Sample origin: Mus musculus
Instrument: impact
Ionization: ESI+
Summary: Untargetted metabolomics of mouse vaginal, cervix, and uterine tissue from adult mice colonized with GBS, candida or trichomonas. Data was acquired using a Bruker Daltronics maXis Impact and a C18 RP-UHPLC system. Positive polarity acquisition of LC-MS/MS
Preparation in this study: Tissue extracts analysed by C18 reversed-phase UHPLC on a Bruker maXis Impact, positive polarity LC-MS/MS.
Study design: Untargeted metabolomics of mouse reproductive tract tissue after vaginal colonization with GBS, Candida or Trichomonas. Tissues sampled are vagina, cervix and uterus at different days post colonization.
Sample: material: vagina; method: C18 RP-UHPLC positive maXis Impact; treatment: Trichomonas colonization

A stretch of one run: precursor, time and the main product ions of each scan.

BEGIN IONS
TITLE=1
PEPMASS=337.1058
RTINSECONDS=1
258.8965 10
269.9197 11
272.8918 6
276.9091 35
290.8971 20
292.9012 8
294.9194 100
295.9207 10
296.9184 13
297.9033 11
299.9083 16
300.8998 6
308.9086 25
312.9301 75
313.9317 12
314.9276 7
331.2144 12
337.1061 32
END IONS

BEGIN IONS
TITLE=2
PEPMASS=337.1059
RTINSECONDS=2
258.9012 9
269.9184 13
276.9091 32
286.9314 7
290.8982 20
294.9197 100
295.9195 31
296.9177 24
299.9011 20
306.9046 8
308.9074 36
309.9073 9
312.9308 95
313.9301 13
314.9242 7
326.9200 8
331.2167 10
337.1061 44
END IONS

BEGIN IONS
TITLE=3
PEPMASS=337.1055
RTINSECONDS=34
258.8969 14
269.9191 12
272.8897 13
276.9091 25
290.8973 19
291.8996 9
294.9195 100
295.9177 19
296.9190 15
297.9092 9
299.9127 13
308.9074 37
310.9135 12
312.9296 78
313.9271 16
314.9280 18
331.2154 10
337.1010 42
END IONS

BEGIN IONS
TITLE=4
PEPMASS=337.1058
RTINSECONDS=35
258.8977 11
269.9179 12
270.9267 9
276.9083 35
277.9115 6
290.9009 20
294.9183 100
295.9209 20
296.9181 13
297.9066 11
299.9076 18
308.9085 34
312.9302 72
313.9285 14
314.9291 15
317.9348 8
331.2157 17
337.1075 27
END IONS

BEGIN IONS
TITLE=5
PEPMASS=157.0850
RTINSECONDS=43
60.9887 6
63.0034 8
78.9975 17
84.9599 5
97.0077 30
103.9973 17
106.9656 6
106.9931 9
115.9688 8
124.9749 19
125.0028 18
133.9801 71
134.9406 8
134.9807 8
138.9529 8
142.9856 100
143.9854 11
152.9550 16
END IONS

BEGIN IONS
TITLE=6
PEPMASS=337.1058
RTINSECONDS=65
269.9263 8
272.8925 8
276.9095 25
290.9002 20
294.9188 100
295.9185 12
296.9178 14
297.9010 8
299.9104 7
300.9090 10
308.9071 32
312.9299 91
313.2147 8
313.9294 10
314.9325 9
317.9361 12
331.2177 8
337.1069 28
END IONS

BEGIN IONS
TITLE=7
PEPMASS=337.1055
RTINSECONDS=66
258.9013 8
269.9166 8
276.9087 26
288.8951 7
290.9003 15
291.8986 8
294.9195 100
295.9179 9
296.9186 8
297.9004 11
299.9049 17
308.9096 38
312.9303 88
313.9283 11
314.8818 9
314.9260 16
331.2177 9
337.1070 45
END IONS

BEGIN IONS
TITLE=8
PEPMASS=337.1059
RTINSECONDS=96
258.9000 7
260.9192 8
272.8846 8
276.9103 22
290.8990 18
291.8988 8
292.9060 8
294.9185 100
295.9189 20
296.9162 11
299.9051 11
308.9096 28
312.9309 78
313.9283 10
314.9238 12
326.9179 8
331.2206 9
337.1068 35
END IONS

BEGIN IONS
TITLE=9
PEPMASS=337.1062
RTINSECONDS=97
269.9203 9
272.8879 11
276.9085 27
290.8997 36
294.9195 88
295.9176 24
296.9166 17
297.9029 16
299.9064 16
300.9089 8
306.9028 11
308.9095 43
312.9302 100
313.9328 15
314.9270 9
317.9337 12
331.2154 16
337.1057 45
END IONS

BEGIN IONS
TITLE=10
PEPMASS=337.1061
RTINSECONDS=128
258.8993 14
269.9192 13
272.8952 8
276.9063 26
290.8981 28
291.9001 9
294.9194 100
295.9203 14
296.9182 17
299.9039 13
306.9016 7
308.9072 28
310.9085 7
312.9304 68
313.9295 14
314.9262 18
331.2211 14
337.1070 46
END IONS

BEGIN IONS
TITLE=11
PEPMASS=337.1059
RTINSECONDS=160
230.9284 7
269.9189 15
276.9069 19
290.8997 23
291.9008 7
294.9196 100
295.9237 12
296.9196 13
299.9079 14
308.9074 20
309.9082 10
310.9079 8
312.9300 68
313.9312 16
314.9315 7
317.9319 14
331.2167 11
337.1064 37
END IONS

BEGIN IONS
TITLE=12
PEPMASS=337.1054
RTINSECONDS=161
258.8974 8
269.9205 11
270.9149 7
276.9081 30
277.9092 8
286.9340 8
290.9002 14
294.9195 100
295.9194 17
296.9172 17
308.9076 30
309.9047 9
312.9301 96
313.9320 15
314.9282 16
317.9312 7
331.2179 7
337.1068 35
END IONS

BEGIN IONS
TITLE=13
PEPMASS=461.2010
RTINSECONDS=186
246.1329 2
285.1273 3
299.8958 2
368.8852 3
410.8457 2
428.8517 6
446.8695 4
459.1832 13
461.2018 100
END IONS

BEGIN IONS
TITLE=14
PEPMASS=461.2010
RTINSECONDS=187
110.0726 2
139.1127 3
179.0512 3
321.9075 2
350.8735 3
359.8687 2
374.8634 2
428.8504 4
446.8599 2
459.1842 25
461.2003 100
END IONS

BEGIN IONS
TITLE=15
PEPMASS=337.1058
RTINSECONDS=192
202.1102 10
276.9099 32
277.9063 7
278.9068 7
286.9355 6
290.8988 16
294.8832 6
294.9194 100
295.9200 11
296.9204 6
299.9065 7
308.9041 15
310.9110 6
312.9310 84
313.9320 11
314.9275 11
331.2169 9
337.1050 35
END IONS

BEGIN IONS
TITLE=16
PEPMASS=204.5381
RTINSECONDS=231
84.9610 18
92.0491 53
93.0595 25
108.0448 100
131.0591 23
138.9610 12
156.0127 29
156.9738 17
170.0533 44
172.0901 25
174.9849 85
180.0087 23
184.9721 14
191.9423 11
192.9932 11
194.0256 24
197.0115 12
198.0178 34
END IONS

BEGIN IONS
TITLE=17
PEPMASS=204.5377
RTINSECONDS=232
92.0496 55
93.0565 24
107.0615 13
108.0449 100
132.0683 18
140.0178 15
156.0112 31
156.9738 12
161.0507 12
170.0543 47
172.0912 21
174.9856 86
180.0066 13
184.9709 26
194.0246 26
197.0116 17
198.0197 33
200.9471 22
END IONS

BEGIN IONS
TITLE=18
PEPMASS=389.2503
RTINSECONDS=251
100.0223 3
202.1066 3
290.8955 4
299.9065 6
318.9012 8
320.8988 4
328.8847 4
336.9132 15
339.9000 4
346.8995 9
350.8751 3
352.8738 5
354.9260 4
359.8789 4
364.9101 7
368.8794 3
382.9109 3
389.2533 100
END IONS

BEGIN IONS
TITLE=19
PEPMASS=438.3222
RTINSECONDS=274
123.1198 5
145.0481 5
195.1389 14
298.2024 51
299.2101 8
322.8861 9
336.9148 5
338.2332 100
339.2396 19
350.8764 10
360.8640 5
368.8871 22
369.8910 5
378.8700 31
379.8692 9
380.8738 7
396.8823 7
438.3225 81
END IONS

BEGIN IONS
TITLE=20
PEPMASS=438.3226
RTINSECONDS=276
123.1170 6
195.1394 9
202.1117 8
298.2028 53
299.2083 10
322.8885 7
338.2325 100
339.2386 19
350.8724 6
359.8824 5
360.8625 6
368.8875 22
370.8824 5
378.8707 29
379.8600 5
380.8666 6
396.8807 18
438.3224 71
END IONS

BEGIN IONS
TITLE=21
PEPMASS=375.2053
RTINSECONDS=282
134.0574 5
135.0644 7
202.1092 8
290.8974 13
299.9014 7
308.9084 16
327.8858 5
331.2148 8
336.8952 5
354.8906 11
372.8988 9
373.1902 11
375.2056 100
END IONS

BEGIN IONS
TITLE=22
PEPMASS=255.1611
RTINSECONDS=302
107.0858 7
109.1029 8
139.0730 6
149.1309 10
151.1504 11
158.9294 12
167.1451 9
176.9409 6
194.9461 8
195.1376 6
216.9401 15
230.9311 18
232.9345 9
234.9518 100
239.9379 18
240.9346 6
248.9415 10
252.9550 41
END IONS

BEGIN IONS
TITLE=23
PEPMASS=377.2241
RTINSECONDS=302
123.1159 6
216.1232 4
285.1375 6
290.8921 6
292.8951 6
303.1523 6
308.9063 17
309.9096 7
311.1227 4
313.2084 6
329.1334 5
329.8871 5
331.2152 5
341.8788 4
354.8843 6
356.8921 6
375.2046 7
377.2211 100
END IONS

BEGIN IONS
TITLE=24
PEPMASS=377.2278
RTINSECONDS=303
123.1171 8
285.1324 7
290.8936 10
292.9053 4
299.9091 6
308.9087 18
329.1131 7
329.8899 5
375.2048 8
377.2238 100
END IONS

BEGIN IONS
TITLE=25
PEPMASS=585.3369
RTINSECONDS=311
81.0715 4
115.0400 4
123.1164 31
124.1180 3
159.0667 7
202.1108 12
216.1235 100
217.1277 11
218.1293 4
242.1416 6
324.2187 12
331.1877 3
371.2202 47
372.2209 10
373.2264 3
397.2305 4
558.0222 10
585.3384 42
END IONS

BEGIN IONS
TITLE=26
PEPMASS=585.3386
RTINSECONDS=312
95.0869 4
123.1177 29
155.0727 4
159.0659 11
176.0921 5
202.1094 24
216.1241 100
217.1295 9
242.1355 4
243.1398 4
324.2225 15
325.2269 3
371.2177 59
372.2242 9
428.8541 4
558.0180 13
559.0173 4
585.3384 36
END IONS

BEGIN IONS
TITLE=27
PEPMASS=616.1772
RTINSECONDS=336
498.1509 1
499.1516 1
540.0041 1
543.1520 1
555.1653 2
556.1695 1
557.1644 30
558.1664 10
559.1694 2
614.1829 7
616.1772 100
END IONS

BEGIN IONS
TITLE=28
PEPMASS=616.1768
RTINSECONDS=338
498.1503 1
543.1491 1
555.1692 2
556.1709 1
557.1641 32
558.1669 12
559.1729 3
614.1812 7
616.1771 100
END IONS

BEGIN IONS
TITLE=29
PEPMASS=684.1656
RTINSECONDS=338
498.1546 4
519.1414 4
521.1388 42
522.1458 15
523.1474 4
539.1561 6
579.1450 8
594.1684 40
595.1721 20
612.1802 10
613.1791 4
616.1695 4
638.1588 12
654.1722 7
655.1766 4
656.1676 100
657.1732 33
658.1767 11
END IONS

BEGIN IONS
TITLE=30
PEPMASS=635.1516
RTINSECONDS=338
500.1277 4
557.1596 8
558.1730 4
614.1820 8
616.0680 5
616.1771 100
617.1801 46
618.1912 5
632.1760 20
633.1844 14
635.1592 5
END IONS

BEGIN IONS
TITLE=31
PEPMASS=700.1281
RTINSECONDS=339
498.2856 7
614.1633 5
632.1708 8
644.0167 7
654.1213 5
660.1605 6
663.1350 15
663.6348 12
670.1434 6
672.1349 100
673.1415 43
674.1401 10
688.1452 7
689.1577 7
690.1451 89
691.1512 28
692.1456 10
698.3954 10
END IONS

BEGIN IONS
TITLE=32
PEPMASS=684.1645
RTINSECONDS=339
498.1477 5
519.1429 4
521.1403 50
522.1450 21
539.1555 9
540.1514 4
550.1782 5
552.1600 5
579.1463 10
594.1691 50
595.1687 16
596.1755 4
612.1814 11
638.1586 9
655.1804 4
656.1696 100
657.1706 41
658.1731 10
END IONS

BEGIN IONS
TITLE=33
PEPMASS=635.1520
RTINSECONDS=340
184.0749 8
557.1597 11
558.1658 5
614.1788 9
615.1851 4
615.9562 3
616.0646 3
616.1780 100
617.0970 4
617.1799 42
618.1783 9
628.1376 3
631.1320 3
632.1661 12
633.1804 11
635.1437 8
END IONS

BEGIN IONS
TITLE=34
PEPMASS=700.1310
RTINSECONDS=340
155.0738 3
604.1329 3
644.0106 4
654.1209 8
655.1292 3
660.1677 5
663.1312 9
663.6348 10
664.1436 3
670.1400 7
672.1362 100
673.1345 40
674.1452 9
688.1553 4
690.1449 82
691.1473 32
692.1510 9
698.3922 3
END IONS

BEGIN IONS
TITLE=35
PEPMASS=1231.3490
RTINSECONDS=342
155.0705 4
173.0801 2
498.1661 5
569.1863 2
570.1789 2
571.1776 15
572.1863 8
573.1790 3
597.1533 3
613.1749 4
614.1787 6
615.1693 100
616.0836 2
616.1732 50
617.1721 12
618.1812 5
1229.3486 6
1231.3492 44
END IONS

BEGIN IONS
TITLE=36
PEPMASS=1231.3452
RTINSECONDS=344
141.0581 4
155.0725 10
199.1003 4
437.1978 9
498.1450 5
571.1774 17
572.1832 8
597.1607 4
613.1671 12
614.1794 6
615.0673 4
615.1699 100
616.1743 62
617.1760 15
1229.3551 10
1231.3516 55
END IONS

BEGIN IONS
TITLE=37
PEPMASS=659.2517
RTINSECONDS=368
343.1955 3
361.2049 3
423.1644 2
479.1861 50
480.1902 13
481.1963 3
497.1974 100
498.2018 21
499.2068 5
616.1770 16
617.1764 7
659.2464 5
END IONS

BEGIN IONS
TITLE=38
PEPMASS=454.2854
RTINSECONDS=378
244.0857 3
255.2331 100
256.2365 19
257.2386 2
311.2584 3
313.2746 11
314.2789 2
374.3281 2
454.2842 3
END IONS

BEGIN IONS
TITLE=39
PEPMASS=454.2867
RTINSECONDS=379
244.0871 3
255.2331 100
256.2353 18
257.2429 3
282.2813 2
311.2615 6
313.2758 29
314.2804 6
454.2840 2
END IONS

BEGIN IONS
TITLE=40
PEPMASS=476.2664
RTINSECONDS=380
102.0890 7
120.9654 3
164.0090 8
184.0762 8
255.2338 100
256.2354 14
311.2594 4
313.2765 14
322.8925 4
335.2571 5
352.2821 9
368.8808 4
387.1556 6
405.1663 10
423.1701 17
431.2224 6
433.2310 7
476.2661 13
END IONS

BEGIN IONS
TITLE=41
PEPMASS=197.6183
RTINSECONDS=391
81.0692 65
110.9751 25
128.9878 31
130.0461 25
146.9983 51
151.0709 54
155.0387 34
156.9657 27
157.0195 39
167.0374 44
174.9753 100
175.0291 50
176.9796 37
181.0545 42
185.0488 74
189.0433 45
193.0385 52
194.9910 25
END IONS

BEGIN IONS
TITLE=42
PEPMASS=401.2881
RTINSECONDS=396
125.0033 2
163.0184 2
184.0761 3
239.0620 2
283.2802 2
341.1801 11
342.1835 2
359.1904 22
360.1924 4
361.1999 2
377.2028 7
378.2014 2
401.2887 100
END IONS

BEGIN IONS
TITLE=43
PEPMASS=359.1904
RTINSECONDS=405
110.9758 6
115.9789 6
147.0009 5
165.0090 5
201.0408 6
203.0586 6
214.0538 5
223.0674 5
229.0390 6
247.0665 8
254.0872 6
267.0903 5
269.2519 6
296.2426 8
341.1796 100
342.1838 19
342.2467 7
359.1897 92
END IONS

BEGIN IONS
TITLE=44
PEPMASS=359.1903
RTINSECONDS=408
97.9667 5
146.9975 6
148.0031 5
199.0287 5
201.0456 8
202.0518 5
203.0611 5
211.0299 5
217.0376 8
227.0601 5
235.0558 6
247.0641 8
254.0812 5
265.0765 10
341.1791 77
342.1841 17
357.1719 4
359.1904 100
END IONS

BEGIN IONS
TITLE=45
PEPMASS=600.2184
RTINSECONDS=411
145.1024 6
184.0736 32
186.0777 7
283.2641 100
284.2673 17
331.2158 11
341.3059 70
342.3108 23
396.2844 14
476.2379 46
477.2371 15
478.2334 5
494.2424 26
495.2408 5
504.2971 9
517.4647 10
518.4629 5
600.2123 11
END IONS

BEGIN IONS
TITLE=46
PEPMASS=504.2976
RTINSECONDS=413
102.0919 10
283.2645 100
284.2676 21
285.2712 3
380.3149 6
504.2970 23
END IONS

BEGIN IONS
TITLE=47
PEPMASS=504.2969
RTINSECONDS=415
102.0919 10
283.2645 100
284.2676 22
285.2712 2
380.3141 6
504.2973 24
END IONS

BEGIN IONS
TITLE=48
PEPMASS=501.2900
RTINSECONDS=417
102.0918 9
283.2644 100
284.2676 14
380.3153 5
END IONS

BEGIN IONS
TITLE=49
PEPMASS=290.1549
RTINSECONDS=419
136.9339 7
160.0826 7
172.9521 8
180.0814 65
181.0850 100
182.0920 18
195.0926 5
END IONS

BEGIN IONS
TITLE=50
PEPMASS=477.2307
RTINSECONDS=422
104.1080 5
136.9299 16
154.9436 34
172.9531 28
184.0762 10
190.9662 20
192.9633 10
210.9687 9
228.9807 29
283.2659 25
284.2682 7
310.3132 14
341.2307 9
341.3066 100
359.2478 7
459.2206 11
474.2877 5
477.2312 44
END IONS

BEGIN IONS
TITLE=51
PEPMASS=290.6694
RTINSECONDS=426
86.0979 16
104.1079 31
112.9914 23
124.9994 14
131.0020 15
136.9328 19
139.0314 16
149.0142 21
154.9436 23
172.9539 15
176.0602 12
180.9593 15
184.0737 100
190.9646 21
198.9667 21
216.9775 31
228.9789 29
240.1024 10
END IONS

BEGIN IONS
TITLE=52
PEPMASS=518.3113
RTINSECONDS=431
102.0919 9
104.1078 3
184.0732 8
297.2801 100
298.2827 23
394.3285 9
395.3303 3
436.3420 9
437.3404 2
451.2093 2
478.3274 4
518.3125 35
END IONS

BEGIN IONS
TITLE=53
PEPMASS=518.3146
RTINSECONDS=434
102.0925 10
116.1067 9
132.1014 3
136.0543 2
146.9718 2
283.2647 30
284.2686 7
297.2804 100
298.2833 17
299.2859 3
394.3282 8
436.3404 4
518.3118 42
END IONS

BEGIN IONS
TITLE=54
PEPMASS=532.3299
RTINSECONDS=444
102.0920 10
184.0772 5
210.9593 7
228.9708 16
246.9806 22
295.2012 6
311.2961 100
312.2974 35
313.2067 24
331.2179 60
332.2180 6
387.2460 7
449.1890 18
450.1939 5
467.1980 28
468.2044 6
485.2115 6
532.3282 51
END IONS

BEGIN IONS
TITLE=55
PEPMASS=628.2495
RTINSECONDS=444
184.0732 7
311.2958 100
312.2988 25
323.2253 3
341.2343 7
359.2446 12
424.3114 12
440.3435 7
447.3078 4
484.3734 4
504.2675 59
505.2692 13
506.2545 4
522.2799 18
523.2698 3
532.3311 21
548.2973 6
628.2510 15
END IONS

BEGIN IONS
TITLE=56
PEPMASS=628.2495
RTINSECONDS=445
184.0758 5
311.2959 100
312.3007 22
341.2370 7
359.2459 12
360.2538 3
368.3585 3
424.3125 8
447.3048 4
484.3769 3
504.2661 41
505.2705 13
506.2639 4
522.2761 13
523.2801 7
532.3269 13
533.3331 5
628.2520 12
END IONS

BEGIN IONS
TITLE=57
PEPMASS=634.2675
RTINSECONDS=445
142.9412 6
184.0733 12
204.0317 17
311.2954 100
312.2991 21
313.3007 3
341.3027 2
368.3543 15
369.3539 5
510.2834 41
511.2870 13
512.2866 4
634.2682 41
END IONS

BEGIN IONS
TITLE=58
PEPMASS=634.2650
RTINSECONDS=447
142.9401 4
184.0744 7
204.0314 16
311.2954 100
312.3002 25
313.3058 3
368.3515 17
369.3569 4
510.2823 37
511.2897 11
512.2835 4
634.2672 42
END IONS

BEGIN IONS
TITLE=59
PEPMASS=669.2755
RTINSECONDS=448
184.0750 14
311.2961 100
312.2984 21
341.2375 5
359.2480 8
424.3106 7
489.3554 9
504.2675 54
505.2710 14
506.2683 3
522.2790 17
523.2807 5
613.3486 6
628.2511 29
629.2517 9
630.2485 5
646.2592 14
647.2660 4
END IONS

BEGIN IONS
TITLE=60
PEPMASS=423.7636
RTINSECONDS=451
86.0969 33
125.0014 21
163.0169 56
184.0760 29
229.0755 15
247.0880 69
251.0951 14
269.1075 34
287.1195 45
311.2947 34
331.2129 29
333.1803 20
351.1871 63
352.1887 16
369.1953 100
387.2064 96
388.2054 28
419.2558 29
END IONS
